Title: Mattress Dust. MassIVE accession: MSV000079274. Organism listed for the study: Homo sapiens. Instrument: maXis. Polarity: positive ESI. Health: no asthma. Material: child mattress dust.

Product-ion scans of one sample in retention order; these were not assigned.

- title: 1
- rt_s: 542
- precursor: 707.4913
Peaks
707.307 : 1
707.490 : 100

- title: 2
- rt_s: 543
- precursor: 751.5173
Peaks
751.517 : 100

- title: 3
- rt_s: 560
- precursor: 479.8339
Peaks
133.084 : 100
144.074 : 62
177.108 : 45
178.114 : 15
333.185 : 57
377.211 : 29
419.217 : 15

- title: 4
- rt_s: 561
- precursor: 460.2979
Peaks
133.084 : 5
166.092 : 11
177.110 : 7
277.088 : 5
324.322 : 7
333.185 : 6
377.212 : 7
437.233 : 5
457.286 : 4
458.338 : 6
460.298 : 100

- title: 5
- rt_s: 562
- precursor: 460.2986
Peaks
133.086 : 15
144.078 : 7
265.160 : 7
324.318 : 16
375.199 : 6
460.297 : 100

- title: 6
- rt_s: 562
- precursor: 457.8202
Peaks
133.085 : 71
144.077 : 42
177.111 : 69
233.068 : 45
324.321 : 100
333.185 : 57
377.216 : 73
437.241 : 59

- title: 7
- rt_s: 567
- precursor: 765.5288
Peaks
765.530 : 100

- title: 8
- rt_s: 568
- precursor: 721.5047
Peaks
283.261 : 4
721.505 : 100

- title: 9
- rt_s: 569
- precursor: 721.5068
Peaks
721.507 : 100

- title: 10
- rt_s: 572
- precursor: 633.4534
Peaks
633.453 : 100

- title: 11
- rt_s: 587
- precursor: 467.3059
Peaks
133.089 : 13
144.073 : 11
467.304 : 100

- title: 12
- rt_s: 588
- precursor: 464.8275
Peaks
133.084 : 76
177.109 : 67
333.187 : 100

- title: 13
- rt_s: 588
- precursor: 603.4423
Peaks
601.415 : 3
603.442 : 100

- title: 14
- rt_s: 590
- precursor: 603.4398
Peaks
600.412 : 3
603.439 : 100

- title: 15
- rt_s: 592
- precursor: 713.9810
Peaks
111.074 : 28
133.084 : 76
144.076 : 31
177.110 : 100
188.101 : 32
221.137 : 33
333.185 : 28
457.315 : 31
713.973 : 27

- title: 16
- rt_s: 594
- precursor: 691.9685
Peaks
102.068 : 16
117.091 : 21
133.083 : 100
144.075 : 48
155.099 : 18
166.085 : 71
177.110 : 62
188.100 : 25
210.113 : 23
221.137 : 32
265.164 : 18
311.295 : 31
333.184 : 41
344.244 : 16
377.211 : 22
421.237 : 16
429.284 : 17
455.342 : 20

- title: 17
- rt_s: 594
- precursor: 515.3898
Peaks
515.389 : 100

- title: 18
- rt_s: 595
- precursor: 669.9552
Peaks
124.083 : 20
133.085 : 91
144.075 : 100
166.089 : 55
177.110 : 88
178.111 : 20
188.099 : 34
210.112 : 36
221.136 : 38
232.127 : 19
276.162 : 19
289.161 : 25
311.290 : 29
333.182 : 67
375.194 : 22
377.208 : 34
421.241 : 34

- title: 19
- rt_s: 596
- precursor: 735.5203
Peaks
735.408 : 3
735.522 : 100

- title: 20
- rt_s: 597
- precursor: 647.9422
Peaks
131.068 : 18
133.087 : 100
144.075 : 42
166.088 : 28
177.109 : 51
188.099 : 13
210.115 : 15
221.136 : 18
225.258 : 13
289.160 : 16
309.186 : 13
311.296 : 13
331.166 : 14
333.189 : 28
377.208 : 27
421.237 : 24
471.317 : 13
613.336 : 14

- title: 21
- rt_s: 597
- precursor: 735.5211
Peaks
650.416 : 10
735.520 : 100

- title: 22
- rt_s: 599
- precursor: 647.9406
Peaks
133.086 : 100
144.078 : 84
166.089 : 68
177.112 : 97
333.185 : 47

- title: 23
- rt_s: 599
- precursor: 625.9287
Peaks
102.067 : 19
131.071 : 18
133.086 : 69
134.089 : 16
144.076 : 70
155.098 : 19
166.087 : 31
177.110 : 100
188.102 : 28
221.136 : 39
283.269 : 16
311.296 : 24
331.174 : 22
333.179 : 41
377.210 : 43
421.240 : 30
427.294 : 20
613.335 : 21

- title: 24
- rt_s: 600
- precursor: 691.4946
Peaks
691.496 : 100

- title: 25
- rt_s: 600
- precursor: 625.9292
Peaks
133.085 : 55
134.087 : 15
144.076 : 24
166.087 : 15
177.110 : 57
188.100 : 16
211.240 : 16
221.138 : 15
283.259 : 100
284.261 : 33
289.157 : 17
311.296 : 13
333.189 : 21
377.211 : 15

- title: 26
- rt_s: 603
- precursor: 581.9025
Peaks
117.093 : 15
133.086 : 100
144.073 : 51
166.088 : 27
177.110 : 87
178.112 : 15
188.100 : 38
221.137 : 30
222.136 : 22
283.260 : 98
284.264 : 32
289.163 : 15
309.281 : 15
333.187 : 34
375.200 : 18
377.210 : 44
399.270 : 21
570.314 : 16

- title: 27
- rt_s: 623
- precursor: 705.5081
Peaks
705.510 : 100

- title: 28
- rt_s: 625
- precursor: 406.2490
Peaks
196.111 : 22
406.249 : 100

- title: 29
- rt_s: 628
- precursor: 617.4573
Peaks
133.088 : 1
617.457 : 100

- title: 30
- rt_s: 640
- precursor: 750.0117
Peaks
131.070 : 41
133.085 : 100
144.073 : 42
166.088 : 93
177.109 : 70
188.101 : 44
210.113 : 43
221.135 : 71
375.199 : 41
377.217 : 57
385.369 : 45
421.232 : 64

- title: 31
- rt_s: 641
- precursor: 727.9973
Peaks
117.094 : 41
133.085 : 100
144.074 : 50
166.089 : 89
177.110 : 38
188.099 : 71
210.116 : 24
221.136 : 47
232.125 : 39
333.187 : 34
377.213 : 43
385.372 : 26
421.237 : 32

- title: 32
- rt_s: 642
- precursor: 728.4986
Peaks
117.091 : 34
133.085 : 100
144.074 : 49
161.116 : 54
166.088 : 40
177.111 : 76
178.113 : 34
188.101 : 68
221.138 : 83
232.127 : 41
375.194 : 34
377.212 : 88
421.237 : 42
463.251 : 35
567.309 : 36

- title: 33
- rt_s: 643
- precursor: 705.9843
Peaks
124.078 : 49
133.086 : 100
144.076 : 35
166.089 : 54
177.109 : 98
199.122 : 34
221.139 : 29
232.127 : 50
276.156 : 34
377.212 : 46
421.238 : 68

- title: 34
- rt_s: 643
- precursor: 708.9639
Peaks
133.083 : 4
144.074 : 5
166.088 : 4
177.112 : 5
188.097 : 4
254.136 : 3
333.188 : 5
377.206 : 3
419.216 : 3
421.240 : 3
507.278 : 3
708.962 : 100

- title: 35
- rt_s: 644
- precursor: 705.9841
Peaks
117.090 : 16
133.086 : 86
144.077 : 100
166.088 : 51
175.092 : 22
177.111 : 92
188.099 : 49
199.090 : 17
210.112 : 22
221.134 : 43
232.128 : 24
333.185 : 35
377.212 : 39
443.296 : 19

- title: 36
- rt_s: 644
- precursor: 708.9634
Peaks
133.085 : 8
144.076 : 10
166.092 : 6
177.113 : 8
188.103 : 4
232.121 : 4
333.187 : 4
377.214 : 4
708.964 : 100

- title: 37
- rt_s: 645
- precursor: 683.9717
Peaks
133.086 : 100
144.074 : 43
155.098 : 20
166.089 : 37
177.110 : 62
178.111 : 17
188.101 : 29
189.097 : 16
221.136 : 35
232.126 : 15
265.167 : 17
333.190 : 15
336.245 : 14
377.211 : 23
378.218 : 19
421.242 : 27
485.342 : 16
507.285 : 17

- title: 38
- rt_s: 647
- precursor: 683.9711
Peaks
133.085 : 100
144.074 : 70
166.089 : 65
177.111 : 78
199.087 : 32
210.113 : 27
221.137 : 56
232.124 : 42
265.162 : 25
377.212 : 80

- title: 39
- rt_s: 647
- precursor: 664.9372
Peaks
133.086 : 6
144.075 : 10
166.089 : 7
177.111 : 4
188.102 : 4
210.110 : 3
221.130 : 4
377.213 : 8
421.244 : 3
463.244 : 4
499.359 : 3
515.355 : 3
664.937 : 100

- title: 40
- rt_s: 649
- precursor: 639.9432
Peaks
124.081 : 20
133.086 : 100
134.090 : 16
144.075 : 69
166.088 : 50
177.112 : 89
210.120 : 27
221.137 : 19
254.143 : 20
311.291 : 26
333.186 : 24
334.191 : 17
377.215 : 27
413.281 : 23
419.216 : 18
421.236 : 46
463.244 : 18

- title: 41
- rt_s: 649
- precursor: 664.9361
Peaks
133.083 : 11
144.075 : 7
166.089 : 5
177.113 : 5
188.100 : 6
221.136 : 5
333.197 : 4
377.210 : 5
661.478 : 6
664.934 : 100

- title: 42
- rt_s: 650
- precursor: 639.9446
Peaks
133.085 : 100
144.074 : 53
155.097 : 21
166.088 : 39
177.110 : 59
188.099 : 35
210.112 : 15
221.137 : 27
311.292 : 12
333.185 : 16
334.192 : 12
377.214 : 23
421.237 : 19
441.321 : 11
463.248 : 14
543.389 : 12
569.311 : 15
613.334 : 16

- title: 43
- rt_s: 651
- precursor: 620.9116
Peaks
133.085 : 9
144.074 : 10
166.090 : 4
177.111 : 8
188.098 : 5
283.258 : 4
377.213 : 4
422.249 : 5
613.327 : 4
617.446 : 5
620.910 : 100

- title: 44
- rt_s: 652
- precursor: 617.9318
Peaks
117.094 : 8
133.086 : 58
144.075 : 36
166.088 : 21
177.110 : 40
188.099 : 20
210.113 : 9
221.133 : 8
265.155 : 9
333.184 : 14
377.209 : 20
421.240 : 18
427.298 : 8
457.311 : 8
465.258 : 8
515.354 : 12
613.333 : 8
615.441 : 100

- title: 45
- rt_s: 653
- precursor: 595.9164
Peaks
124.080 : 23
131.067 : 18
133.084 : 94
144.078 : 69
155.098 : 20
166.088 : 40
177.111 : 100
188.103 : 28
210.110 : 18
221.137 : 39
333.183 : 22
377.212 : 31
465.265 : 26
513.385 : 26
523.280 : 18
525.281 : 27
551.301 : 21
569.311 : 30

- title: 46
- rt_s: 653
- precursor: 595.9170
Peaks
102.067 : 15
124.080 : 23
133.086 : 99
144.076 : 73
166.088 : 55
177.110 : 100
188.100 : 39
199.133 : 15
221.136 : 56
283.175 : 15
331.175 : 22
333.186 : 22
377.216 : 38
419.217 : 19
420.235 : 19
421.233 : 27
463.240 : 16
569.309 : 37

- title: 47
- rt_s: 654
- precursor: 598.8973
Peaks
133.085 : 7
144.077 : 5
166.090 : 3
177.112 : 7
178.118 : 4
188.099 : 4
221.136 : 3
333.185 : 3
377.219 : 7
421.234 : 4
598.896 : 100

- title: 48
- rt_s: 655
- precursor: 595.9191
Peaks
117.088 : 30
133.086 : 100
144.078 : 46
166.088 : 64
177.109 : 52
188.106 : 22
215.124 : 25
265.162 : 28
311.295 : 21
333.189 : 22
513.370 : 30

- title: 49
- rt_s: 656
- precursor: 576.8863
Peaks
133.086 : 11
144.074 : 10
166.091 : 10
177.112 : 5
215.119 : 4
333.190 : 5
377.213 : 7
569.314 : 9
576.883 : 100

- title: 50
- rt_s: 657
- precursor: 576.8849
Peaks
133.087 : 9
144.075 : 27
177.113 : 7
576.886 : 100

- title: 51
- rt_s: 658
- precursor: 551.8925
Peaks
102.070 : 30
117.090 : 39
131.070 : 22
133.085 : 100
134.090 : 24
144.074 : 88
166.088 : 26
177.110 : 64
179.111 : 21
210.109 : 26
221.134 : 34
265.159 : 27
377.209 : 48
421.235 : 23
471.324 : 27
479.255 : 22
499.362 : 21

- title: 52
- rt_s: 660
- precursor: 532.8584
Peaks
144.074 : 15
177.108 : 11
221.136 : 10
333.192 : 11
363.216 : 9
525.280 : 8
526.294 : 10
532.857 : 100

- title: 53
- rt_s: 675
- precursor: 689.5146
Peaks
687.501 : 2
689.515 : 100

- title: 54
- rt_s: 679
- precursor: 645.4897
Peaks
643.476 : 2
645.490 : 100

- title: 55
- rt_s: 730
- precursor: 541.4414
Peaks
539.421 : 13
541.441 : 100

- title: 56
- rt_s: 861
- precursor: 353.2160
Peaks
124.086 : 19
148.085 : 67
149.089 : 9
230.137 : 100
231.138 : 12
232.144 : 5
254.138 : 7
